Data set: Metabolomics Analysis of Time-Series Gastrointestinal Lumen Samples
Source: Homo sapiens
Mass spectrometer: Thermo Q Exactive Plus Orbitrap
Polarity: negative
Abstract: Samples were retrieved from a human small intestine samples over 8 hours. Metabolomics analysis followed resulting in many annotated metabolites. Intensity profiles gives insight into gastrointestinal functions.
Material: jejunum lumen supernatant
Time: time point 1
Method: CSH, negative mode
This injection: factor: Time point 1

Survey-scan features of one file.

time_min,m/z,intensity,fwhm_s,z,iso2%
8.57,334.106,1.1e5,4,-,-
8.57,450.314,1.2e5,8,-,-
8.57,256.082,6.7e4,16,-,-
8.58,115.919,1.5e5,4,-,-
8.59,218.962,6.8e4,6,-,-
8.59,233.154,6.0e4,5,-,-
8.59,159.977,5.8e4,3,-,-
8.59,620.463,1.5e5,2,-,-
8.59,136.990,1.4e5,1,-,-
8.59,777.591,1.2e5,4,-,-
8.59,382.914,1.2e5,2,-,-
8.59,440.948,1.0e5,4,-,-
8.59,414.886,7.0e4,9,-,-
8.59,215.081,6.1e4,2,-,-
8.59,119.945,5.5e4,8,-,-
8.60,116.971,2.3e5,8,-,-
8.60,325.183,1.7e5,2,-,-
8.60,348.965,6.8e4,14,-,-
8.60,263.012,5.8e4,4,-,-
8.61,366.992,2.0e5,6,-,-
8.61,248.996,1.1e5,5,-,-
8.61,181.008,6.6e4,8,-,-
8.61,486.899,6.4e4,5,-,-
8.61,212.052,2.8e5,14,-,-
8.61,373.046,6.1e4,6,-,-
8.62,211.225,3.5e5,2,-,-
8.62,212.927,3.5e5,6,-,-
8.62,483.326,7.0e4,11,-,-
8.62,482.985,5.5e4,6,-,-
8.63,819.637,1.8e5,3,-,-
8.63,213.136,1.6e5,3,-,-
8.63,482.331,1.3e5,9,-,-
8.63,577.413,7.1e4,6,-,-
8.63,508.348,6.7e4,7,-,-
8.63,795.593,6.4e4,4,-,-
8.64,358.945,2.0e5,6,-,-
8.64,394.287,6.0e4,3,-,-
8.64,212.048,2.0e5,4,-,-
8.64,292.891,1.7e5,13,-,-
8.64,159.101,5.5e4,6,-,-
8.65,394.262,6.9e4,10,-,-
8.66,404.896,1.4e5,4,-,-
8.66,143.020,2.9e5,21,-,-
8.66,409.244,1.0e5,6,-,-
8.66,591.607,7.3e4,12,-,-
8.66,196.024,7.1e4,6,-,-
8.66,363.256,6.1e4,6,-,-
8.67,269.248,6.7e4,6,-,-
8.68,135.034,2.3e5,9,-,-
8.68,439.282,1.5e5,7,-,-
8.68,619.460,2.7e5,7,-,-
8.68,286.110,1.1e5,3,-,-
8.68,374.894,6.3e4,8,-,-
8.69,396.930,1.5e5,3,-,-
8.70,186.112,1.2e5,5,-,-
8.71,215.081,7.0e4,5,-,-
8.71,154.995,6.9e4,8,-,-
8.71,418.912,1.3e5,4,-,-
8.71,227.201,6.8e4,16,-,-
8.71,383.174,6.7e4,11,-,-
8.71,468.968,5.9e4,8,-,-
8.71,404.950,5.9e4,8,-,-
8.71,143.023,5.7e4,4,-,-
8.72,137.026,2.1e5,8,-,-
8.72,305.059,1.8e5,7,-,-
8.72,348.965,1.4e5,7,-,-
8.72,469.028,1.2e5,11,-,-
8.73,276.942,1.6e5,5,-,-
8.73,248.996,7.1e4,20,-,-
8.73,278.937,6.4e4,2,-,-
8.73,292.010,6.4e4,4,-,-
8.73,192.957,6.3e4,3,-,-
8.73,270.974,6.1e4,3,-,-
8.74,146.964,5.5e4,4,-,-
8.75,420.322,1.3e5,4,-,-
8.75,212.039,1.2e5,6,-,-
8.75,215.080,7.9e4,13,-,-
8.76,212.103,1.4e5,5,-,-
8.76,159.101,7.5e4,4,-,-
8.76,482.984,6.2e4,4,-,-
8.76,292.945,6.1e4,7,-,-
8.76,418.966,6.0e4,5,-,-
8.76,135.034,2.9e5,8,-,-
8.76,212.099,1.8e5,5,-,-
8.76,447.217,1.1e5,5,-,-
8.76,777.591,7.1e4,6,-,-
8.77,352.977,1.2e5,26,-,-
8.77,448.996,6.3e4,21,-,-
8.78,196.024,1.1e5,3,-,-
8.79,233.923,1.4e5,3,-,-
8.79,310.901,1.5e5,4,-,-
8.79,157.085,1.1e5,18,-,-
8.79,159.977,5.7e4,4,-,-
8.81,143.106,3.6e5,110,-,-
8.81,140.985,2.0e5,8,-,-
8.81,226.054,1.2e5,11,-,-
8.81,820.640,5.7e4,8,-,-
8.82,242.985,6.7e4,10,-,-
8.82,508.984,6.5e4,10,-,-
8.82,139.005,4.4e5,16,-,-
